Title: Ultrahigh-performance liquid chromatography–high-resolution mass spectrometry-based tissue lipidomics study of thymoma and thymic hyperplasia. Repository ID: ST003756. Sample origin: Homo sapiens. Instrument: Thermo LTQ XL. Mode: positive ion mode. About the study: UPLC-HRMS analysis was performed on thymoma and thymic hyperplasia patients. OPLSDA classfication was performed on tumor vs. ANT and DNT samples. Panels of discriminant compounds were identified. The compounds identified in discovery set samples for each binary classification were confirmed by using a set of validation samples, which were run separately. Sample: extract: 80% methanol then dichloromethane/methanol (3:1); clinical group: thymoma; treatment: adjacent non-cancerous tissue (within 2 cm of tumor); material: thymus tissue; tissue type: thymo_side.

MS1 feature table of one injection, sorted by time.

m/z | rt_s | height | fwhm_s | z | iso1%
816.573 | 560 | 2.1e4 | 35 | 1 | 50
198.122 | 560 | 1.6e4 | 4 | - | -
786.508 | 560 | 1.0e4 | 12 | - | -
877.549 | 560 | 7.6e3 | 32 | - | -
747.625 | 560 | 7.1e3 | 10 | - | -
774.540 | 560 | 7.0e3 | 9 | - | -
227.164 | 560 | 6.4e3 | 11 | - | -
715.547 | 561 | 3.1e4 | 14 | 1 | 22
786.684 | 561 | 1.5e4 | 11 | 1 | 39
966.451 | 561 | 7.0e3 | 13 | - | -
721.645 | 561 | 6.7e3 | 41 | - | -
603.522 | 561 | 6.4e3 | 7 | - | -
384.368 | 561 | 6.4e3 | 21 | - | -
798.539 | 561 | 6.3e3 | 21 | - | -
604.503 | 561 | 6.2e3 | 9 | - | -
198.124 | 561 | 5.9e3 | 6 | - | -
199.988 | 562 | 1.6e4 | 19 | - | -
766.536 | 562 | 1.4e4 | 20 | - | -
429.535 | 562 | 9.1e3 | 7 | - | -
787.536 | 562 | 8.4e3 | 20 | - | -
812.702 | 562 | 8.3e3 | 5 | - | -
734.550 | 562 | 7.9e3 | 18 | - | -
799.951 | 562 | 7.4e3 | 14 | - | -
812.724 | 562 | 6.2e3 | 9 | - | -
810.576 | 562 | 5.7e3 | 21 | - | -
745.619 | 563 | 5.8e4 | 15 | 1 | 45
198.118 | 563 | 2.3e4 | 23 | - | -
787.644 | 563 | 1.6e4 | 4 | - | -
605.521 | 563 | 8.5e3 | 22 | - | -
767.579 | 563 | 6.2e3 | 17 | - | -
850.573 | 563 | 5.9e3 | 17 | - | -
860.523 | 563 | 5.6e3 | 28 | 1 | 63
796.608 | 565 | 1.6e4 | 11 | - | -
603.509 | 565 | 1.2e4 | 17 | - | -
790.525 | 565 | 9.4e3 | 10 | - | -
603.497 | 565 | 8.4e3 | 18 | - | -
767.540 | 565 | 7.6e3 | 12 | - | -
799.942 | 565 | 7.1e3 | 48 | - | -
663.454 | 565 | 6.9e3 | 18 | 1 | 56
203.157 | 565 | 6.7e3 | 16 | - | -
812.668 | 566 | 9.3e3 | 12 | - | -
812.701 | 566 | 8.9e3 | 10 | - | -
605.505 | 566 | 8.6e3 | 7 | - | -
783.573 | 566 | 8.3e3 | 30 | - | -
812.525 | 566 | 5.2e3 | 8 | - | -
834.598 | 567 | 2.0e4 | 16 | 1 | 50
840.637 | 567 | 1.1e4 | 15 | - | -
828.504 | 567 | 9.0e3 | 20 | - | -
338.334 | 567 | 8.7e3 | 33 | - | -
429.367 | 567 | 8.2e3 | 15 | - | -
769.593 | 567 | 6.9e3 | 10 | - | -
780.581 | 567 | 6.6e3 | 26 | - | -
413.381 | 567 | 6.0e3 | 28 | - | -
728.603 | 567 | 5.6e3 | 21 | - | -
627.517 | 567 | 5.2e3 | 17 | - | -
522.596 | 567 | 5.2e3 | 10 | - | -
812.651 | 568 | 2.5e4 | 13 | 1 | 53
812.591 | 568 | 2.5e4 | 15 | 1 | 53
744.524 | 568 | 1.6e4 | 9 | 1 | 27
812.687 | 568 | 8.4e3 | 8 | - | -
100.112 | 568 | 5.2e3 | 10 | - | -
130.086 | 569 | 7.9e3 | 18 | - | -
816.627 | 569 | 5.9e3 | 19 | - | -
734.638 | 569 | 5.7e3 | 8 | - | -
384.321 | 569 | 5.3e3 | 14 | - | -
606.527 | 569 | 5.5e3 | 18 | - | -
384.356 | 570 | 2.6e4 | 47 | 1 | 16
772.611 | 570 | 1.6e4 | 17 | - | -
760.614 | 570 | 1.2e4 | 13 | 1 | 33
787.640 | 570 | 9.6e3 | 9 | - | -
675.676 | 571 | 8.0e3 | 54 | - | -
790.530 | 571 | 6.8e3 | 17 | - | -
813.585 | 571 | 6.0e3 | 8 | - | -
797.650 | 574 | 7.3e3 | 15 | - | -
786.573 | 575 | 1.9e4 | 7 | 1 | 49
720.557 | 575 | 8.7e3 | 14 | - | -
966.448 | 575 | 5.7e3 | 8 | - | -
760.546 | 575 | 5.3e3 | 9 | - | -
813.652 | 575 | 5.3e3 | 20 | - | -
102.091 | 576 | 6.8e4 | 131 | - | -
824.614 | 576 | 1.8e4 | 14 | 1 | 57
723.600 | 576 | 1.1e4 | 14 | - | -
686.572 | 576 | 1.0e4 | 12 | 1 | 40
384.322 | 576 | 5.4e3 | 9 | - | -
812.543 | 577 | 2.1e4 | 27 | - | -
199.986 | 577 | 1.0e4 | 9 | - | -
429.393 | 577 | 7.0e3 | 16 | - | -
384.338 | 578 | 1.7e4 | 10 | - | -
746.632 | 578 | 1.1e4 | 18 | - | -
812.568 | 578 | 5.8e3 | 12 | - | -
824.632 | 579 | 7.8e3 | 13 | - | -
829.678 | 579 | 5.4e3 | 10 | - | -
749.614 | 581 | 1.3e4 | 18 | - | -
199.987 | 581 | 8.8e3 | 11 | - | -
384.330 | 581 | 8.4e3 | 9 | - | -
466.497 | 581 | 6.4e3 | 13 | - | -
151.036 | 581 | 5.9e3 | 11 | - | -
110.060 | 582 | 5.4e3 | 15 | - | -
205.075 | 584 | 9.6e3 | 7 | - | -
768.689 | 585 | 1.6e4 | 81 | - | -
198.112 | 585 | 1.5e4 | 14 | - | -
755.578 | 585 | 1.1e4 | 14 | - | -
384.326 | 585 | 6.0e3 | 28 | - | -
603.501 | 585 | 6.0e3 | 21 | 1 | 52
401.373 | 587 | 5.4e3 | 22 | - | -
754.575 | 588 | 3.1e4 | 12 | - | -
823.638 | 588 | 1.3e4 | 28 | - | -
111.091 | 589 | 1.4e4 | 15 | - | -
198.109 | 590 | 1.3e4 | 5 | - | -
199.989 | 590 | 9.5e3 | 11 | - | -
384.370 | 590 | 6.9e3 | 12 | - | -
437.344 | 590 | 5.3e3 | 13 | - | -
125.071 | 590 | 5.2e3 | 46 | - | -
660.555 | 591 | 2.2e4 | 15 | 1 | 40
429.374 | 591 | 5.8e3 | 19 | - | -
822.635 | 591 | 2.5e4 | 21 | - | -
780.590 | 591 | 7.9e3 | 13 | 1 | 52
584.524 | 593 | 3.2e4 | 18 | 1 | 34
796.573 | 593 | 9.4e3 | 18 | - | -
612.555 | 593 | 8.9e3 | 13 | 1 | 44
740.557 | 593 | 6.9e3 | 9 | - | -
747.563 | 593 | 5.9e3 | 16 | - | -
429.519 | 594 | 6.9e3 | 8 | - | -
524.539 | 595 | 8.4e3 | 9 | - | -
116.081 | 595 | 7.3e3 | 19 | - | -
796.588 | 595 | 7.1e3 | 30 | - | -
429.375 | 595 | 6.8e3 | 19 | - | -
605.453 | 595 | 5.9e3 | 24 | 1 | 50
485.467 | 595 | 5.3e3 | 12 | - | -
589.478 | 596 | 6.9e3 | 19 | - | -
775.627 | 597 | 5.9e3 | 8 | - | -
429.418 | 598 | 9.4e3 | 19 | - | -
786.572 | 598 | 6.3e3 | 28 | - | -
102.126 | 598 | 5.3e3 | 22 | - | -
676.527 | 599 | 1.7e4 | 17 | 1 | 41
429.393 | 599 | 8.0e3 | 28 | - | -
771.628 | 600 | 1.1e4 | 17 | - | -
761.607 | 600 | 8.3e3 | 7 | - | -
338.333 | 602 | 9.7e3 | 38 | - | -
368.425 | 602 | 5.7e3 | 14 | - | -
752.510 | 603 | 1.1e4 | 14 | 1 | 58
868.526 | 603 | 1.0e4 | 15 | - | -
836.510 | 603 | 9.3e3 | 13 | - | -
629.522 | 603 | 6.7e3 | 16 | - | -
792.549 | 603 | 6.0e3 | 17 | - | -
734.548 | 603 | 5.7e3 | 10 | - | -
966.375 | 603 | 5.5e3 | 6 | - | -
752.468 | 603 | 5.2e3 | 14 | - | -
752.527 | 604 | 2.7e4 | 12 | 1 | 46
848.650 | 604 | 1.2e4 | 15 | - | -
752.611 | 604 | 1.0e4 | 14 | - | -
429.503 | 604 | 7.6e3 | 6 | - | -
604.512 | 604 | 5.3e3 | 10 | - | -
800.615 | 605 | 3.9e4 | 15 | 1 | 51
384.336 | 605 | 1.7e4 | 17 | - | -
746.572 | 606 | 1.0e4 | 6 | - | -
790.515 | 606 | 5.2e3 | 15 | - | -
550.555 | 607 | 6.5e4 | 13 | 1 | 24
198.113 | 607 | 1.6e4 | 9 | - | -
753.599 | 607 | 1.3e4 | 14 | - | -
214.090 | 607 | 1.2e4 | 31 | - | -
199.987 | 607 | 1.1e4 | 16 | - | -
188.142 | 607 | 6.8e3 | 16 | - | -
849.655 | 607 | 6.0e3 | 18 | - | -
752.586 | 608 | 3.2e4 | 18 | 1 | 48
774.539 | 608 | 3.1e4 | 14 | 1 | 43
423.306 | 608 | 1.3e4 | 118 | - | -
752.630 | 608 | 1.1e4 | 9 | 1 | 53
841.639 | 608 | 6.8e3 | 16 | - | -
383.335 | 608 | 6.3e3 | 20 | - | -
752.531 | 609 | 3.0e4 | 10 | - | -
752.497 | 609 | 1.1e4 | 14 | 1 | 46
864.646 | 609 | 1.0e4 | 18 | - | -
428.336 | 609 | 1.0e4 | 80 | - | -
384.370 | 609 | 7.5e3 | 39 | - | -
752.622 | 610 | 9.1e3 | 13 | 1 | 67
221.060 | 610 | 7.5e3 | 7 | - | -
429.367 | 610 | 7.2e3 | 16 | - | -
734.589 | 610 | 6.4e3 | 12 | - | -
198.113 | 611 | 1.5e4 | 6 | - | -
702.577 | 611 | 7.0e3 | 18 | 1 | 52
732.553 | 612 | 1.2e4 | 16 | - | -
702.515 | 612 | 5.6e3 | 14 | - | -
865.649 | 612 | 5.4e3 | 20 | - | -
749.618 | 612 | 5.3e3 | 17 | - | -
752.597 | 613 | 1.5e4 | 17 | - | -
385.340 | 613 | 7.0e3 | 21 | - | -
401.373 | 613 | 5.6e3 | 31 | - | -
799.639 | 614 | 6.6e3 | 23 | - | -
734.549 | 614 | 5.6e3 | 12 | - | -
733.557 | 614 | 7.8e3 | 13 | - | -
473.394 | 614 | 5.2e3 | 19 | - | -
198.115 | 616 | 1.3e4 | 15 | - | -
1080.738 | 616 | 7.5e3 | 13 | 1 | 71
999.836 | 616 | 6.5e3 | 17 | 1 | 32
798.636 | 617 | 1.3e4 | 22 | - | -
781.606 | 617 | 8.6e3 | 12 | - | -
775.624 | 617 | 6.9e3 | 25 | - | -
613.549 | 618 | 7.4e3 | 13 | - | -
752.601 | 618 | 7.0e3 | 6 | 1 | 50
998.833 | 619 | 9.9e3 | 14 | - | -
141.113 | 619 | 5.3e3 | 8 | - | -
720.609 | 619 | 5.3e3 | 11 | - | -
384.336 | 620 | 1.7e4 | 32 | - | -
130.159 | 621 | 1.8e4 | 26 | - | -
384.322 | 621 | 7.5e3 | 7 | - | -
804.588 | 621 | 6.6e3 | 16 | 1 | 58
429.478 | 621 | 6.1e3 | 17 | - | -
104.107 | 622 | 1.8e4 | 28 | - | -
752.530 | 622 | 8.7e3 | 11 | - | -
443.420 | 622 | 6.3e3 | 68 | - | -
452.384 | 622 | 5.3e3 | 38 | - | -
429.392 | 624 | 8.7e3 | 13 | - | -
610.560 | 624 | 6.1e3 | 19 | - | -
384.335 | 626 | 2.2e4 | 15 | - | -
199.985 | 626 | 9.1e3 | 12 | - | -
429.418 | 627 | 1.1e4 | 26 | - | -
795.582 | 627 | 5.9e3 | 17 | - | -
195.123 | 627 | 5.4e3 | 29 | - | -
385.359 | 627 | 5.2e3 | 25 | - | -
774.561 | 628 | 8.3e3 | 16 | 1 | 40
636.532 | 628 | 8.1e3 | 13 | 1 | 43
636.584 | 629 | 8.5e3 | 13 | - | -
636.537 | 629 | 6.3e3 | 6 | 1 | 55
659.494 | 629 | 5.8e3 | 15 | - | -
704.560 | 632 | 9.4e3 | 15 | 1 | 69
1024.848 | 632 | 8.9e3 | 11 | - | -
184.073 | 632 | 7.8e3 | 23 | - | -
171.992 | 632 | 6.3e3 | 31 | - | -
152.071 | 632 | 6.2e3 | 40 | - | -
732.587 | 632 | 5.2e3 | 15 | - | -
198.111 | 633 | 1.3e4 | 8 | - | -
338.329 | 633 | 9.7e3 | 24 | - | -
807.622 | 633 | 6.3e3 | 20 | - | -
658.488 | 634 | 3.1e4 | 16 | - | -
642.514 | 634 | 2.6e4 | 16 | 1 | 23
780.590 | 634 | 1.4e4 | 14 | - | -
384.372 | 634 | 6.5e3 | 39 | - | -
384.325 | 635 | 7.0e3 | 5 | - | -
339.332 | 635 | 6.2e3 | 45 | - | -
198.114 | 636 | 1.3e4 | 4 | - | -
808.627 | 636 | 6.5e3 | 8 | - | -
799.930 | 636 | 5.7e3 | 28 | - | -
172.133 | 636 | 5.6e3 | 51 | - | -
844.526 | 636 | 5.4e3 | 10 | - | -
636.535 | 637 | 6.4e3 | 6 | - | -
1025.854 | 637 | 6.2e3 | 17 | - | -
812.509 | 637 | 5.4e3 | 18 | 1 | 60
781.593 | 638 | 8.2e3 | 8 | - | -
731.568 | 639 | 2.6e4 | 15 | 1 | 10
429.372 | 639 | 8.1e3 | 7 | - | -
227.164 | 639 | 7.0e3 | 20 | - | -
710.547 | 639 | 6.9e3 | 20 | - | -
824.652 | 639 | 6.3e3 | 22 | 1 | 60
750.541 | 640 | 1.9e4 | 24 | 1 | 56
762.672 | 640 | 7.8e3 | 10 | - | -
767.577 | 640 | 6.8e3 | 22 | - | -
429.468 | 640 | 6.6e3 | 11 | - | -
548.538 | 640 | 6.3e3 | 16 | - | -
611.608 | 641 | 9.6e3 | 13 | 1 | 39
966.295 | 641 | 5.7e3 | 11 | - | -
728.583 | 642 | 2.4e4 | 16 | 1 | 40
728.530 | 642 | 1.7e4 | 15 | 1 | 44
198.117 | 643 | 1.8e4 | 13 | - | -
784.582 | 643 | 1.7e4 | 17 | 1 | 52
766.573 | 643 | 1.1e4 | 19 | - | -
728.496 | 643 | 9.5e3 | 11 | 1 | 40
728.634 | 643 | 8.2e3 | 5 | - | -
728.511 | 643 | 7.8e3 | 12 | - | -
384.324 | 643 | 7.6e3 | 26 | - | -
759.685 | 643 | 5.8e3 | 18 | - | -
429.376 | 643 | 5.2e3 | 29 | - | -
758.606 | 643 | 9.0e3 | 12 | - | -
568.556 | 643 | 5.8e3 | 15 | - | -
762.576 | 644 | 2.8e4 | 10 | 1 | 44
762.665 | 644 | 1.2e4 | 13 | 1 | 44
762.557 | 644 | 1.1e4 | 14 | 1 | 47
762.536 | 644 | 1.0e4 | 16 | - | -
759.612 | 644 | 1.0e4 | 5 | - | -
786.621 | 644 | 9.5e3 | 6 | - | -
728.620 | 644 | 7.0e3 | 15 | - | -
762.508 | 644 | 5.9e3 | 12 | - | -
338.328 | 644 | 5.7e3 | 8 | - | -
429.395 | 644 | 5.2e3 | 6 | - | -
754.565 | 645 | 4.3e4 | 16 | - | -
762.634 | 645 | 3.3e4 | 12 | 1 | 42
781.618 | 645 | 8.3e3 | 20 | - | -
800.554 | 645 | 7.1e3 | 9 | - | -
190.653 | 645 | 6.4e3 | 16 | - | -
384.337 | 647 | 1.9e4 | 13 | 1 | 34
198.115 | 647 | 1.7e4 | 7 | - | -
864.646 | 648 | 2.7e4 | 18 | - | -
788.561 | 648 | 1.7e4 | 5 | - | -
865.663 | 648 | 6.9e3 | 8 | - | -
759.587 | 648 | 5.4e3 | 9 | - | -
788.534 | 649 | 1.6e4 | 19 | - | -
662.571 | 649 | 1.0e4 | 16 | 1 | 64
572.441 | 649 | 9.4e3 | 90 | - | -
764.628 | 649 | 8.7e3 | 8 | - | -
273.494 | 649 | 7.5e3 | 38 | - | -
762.689 | 649 | 6.0e3 | 8 | - | -
760.664 | 650 | 7.6e3 | 9 | - | -
788.659 | 651 | 3.3e4 | 7 | - | -
788.504 | 651 | 9.9e3 | 15 | - | -
788.550 | 652 | 3.1e4 | 6 | - | -
789.648 | 652 | 2.1e4 | 8 | - | -
788.686 | 652 | 2.0e4 | 14 | - | -
788.708 | 652 | 1.0e4 | 12 | - | -
759.575 | 652 | 7.0e3 | 16 | - | -
198.122 | 653 | 1.7e4 | 7 | - | -
796.603 | 653 | 1.4e4 | 8 | - | -
384.334 | 653 | 1.3e4 | 12 | - | -
752.587 | 653 | 7.1e3 | 31 | - | -
610.554 | 653 | 5.3e3 | 25 | - | -
865.648 | 654 | 1.7e4 | 14 | 1 | 24
199.984 | 654 | 1.3e4 | 18 | - | -
197.157 | 654 | 1.2e4 | 22 | - | -
789.565 | 654 | 1.2e4 | 13 | - | -
384.327 | 654 | 7.4e3 | 34 | - | -
799.920 | 654 | 6.1e3 | 7 | - | -
275.278 | 654 | 5.4e3 | 8 | - | -
759.584 | 654 | 5.3e3 | 11 | - | -
767.686 | 655 | 2.7e4 | 86 | - | -
762.635 | 655 | 1.6e4 | 11 | - | -
789.668 | 655 | 1.5e4 | 17 | - | -
338.331 | 655 | 1.4e4 | 6 | - | -
789.695 | 655 | 1.1e4 | 8 | 1 | 31
151.035 | 655 | 1.0e4 | 14 | - | -
826.570 | 655 | 8.3e3 | 15 | 1 | 69
429.457 | 655 | 7.8e3 | 15 | - | -
905.597 | 655 | 7.3e3 | 22 | - | -
338.324 | 655 | 7.1e3 | 11 | - | -
789.528 | 655 | 6.2e3 | 10 | - | -
966.279 | 655 | 5.8e3 | 20 | - | -
1171.954 | 655 | 5.7e3 | 11 | - | -
789.582 | 656 | 2.4e4 | 10 | - | -
593.569 | 656 | 1.1e4 | 13 | - | -
789.717 | 656 | 6.4e3 | 11 | - | -
789.556 | 657 | 1.2e4 | 14 | - | -
789.679 | 657 | 1.0e4 | 13 | - | -
788.465 | 657 | 8.1e3 | 16 | - | -
918.685 | 657 | 6.0e3 | 14 | 1 | 78
788.697 | 658 | 1.7e4 | 12 | 1 | 49
197.408 | 658 | 6.4e3 | 19 | - | -
283.019 | 658 | 5.6e3 | 17 | - | -
592.565 | 659 | 2.8e4 | 15 | - | -
199.983 | 659 | 1.1e4 | 16 | - | -
789.687 | 659 | 9.4e3 | 16 | - | -
790.665 | 659 | 7.3e3 | 38 | - | -
788.740 | 659 | 7.2e3 | 21 | 1 | 67
384.337 | 660 | 1.9e4 | 11 | - | -
790.575 | 660 | 1.3e4 | 7 | - | -
788.717 | 660 | 1.2e4 | 14 | - | -
788.520 | 660 | 1.0e4 | 20 | - | -
762.641 | 660 | 9.3e3 | 13 | - | -
788.492 | 660 | 8.7e3 | 14 | - | -
799.638 | 660 | 7.3e3 | 23 | - | -
413.785 | 660 | 5.6e3 | 23 | - | -
799.929 | 660 | 6.6e3 | 22 | - | -
872.567 | 660 | 6.5e3 | 15 | - | -
788.455 | 660 | 6.0e3 | 7 | 3 | 77
750.549 | 660 | 5.6e3 | 16 | - | -
1172.961 | 660 | 5.2e3 | 16 | - | -
788.663 | 661 | 2.7e4 | 13 | - | -
789.647 | 661 | 2.5e4 | 8 | - | -
429.391 | 661 | 8.5e3 | 4 | - | -
970.717 | 661 | 8.0e3 | 13 | - | -
734.605 | 663 | 1.1e4 | 16 | 1 | 51
788.682 | 663 | 1.0e4 | 17 | - | -
429.393 | 663 | 8.8e3 | 26 | - | -
716.559 | 663 | 6.1e3 | 13 | - | -
429.466 | 663 | 6.0e3 | 9 | - | -
785.628 | 663 | 5.8e3 | 8 | - | -
789.575 | 664 | 1.1e4 | 18 | - | -
798.635 | 665 | 1.3e4 | 20 | - | -
429.396 | 669 | 1.8e4 | 4 | - | -
662.570 | 669 | 9.5e3 | 16 | - | -
385.360 | 669 | 5.9e3 | 20 | - | -
429.415 | 670 | 1.1e4 | 7 | - | -
788.701 | 670 | 6.1e3 | 15 | - | -
863.853 | 672 | 6.7e3 | 10 | - | -
731.579 | 672 | 5.4e3 | 17 | - | -
384.363 | 673 | 8.8e3 | 19 | - | -
644.597 | 673 | 6.7e3 | 15 | 1 | 38
172.133 | 673 | 6.4e3 | 8 | - | -
199.984 | 674 | 8.7e3 | 30 | - | -
384.339 | 675 | 1.4e4 | 10 | - | -
198.115 | 675 | 1.3e4 | 13 | - | -
338.331 | 675 | 1.2e4 | 20 | - | -
338.324 | 675 | 6.0e3 | 15 | - | -
676.679 | 675 | 5.6e3 | 30 | - | -
780.577 | 676 | 7.0e3 | 20 | - | -
598.576 | 677 | 7.0e3 | 42 | - | -
762.577 | 678 | 5.3e3 | 6 | - | -
384.330 | 679 | 8.4e3 | 7 | - | -
384.322 | 679 | 7.1e3 | 11 | - | -
384.372 | 679 | 6.6e3 | 31 | - | -
305.303 | 680 | 5.2e3 | 63 | - | -
822.634 | 681 | 6.6e3 | 30 | - | -
198.113 | 682 | 1.3e4 | 9 | - | -
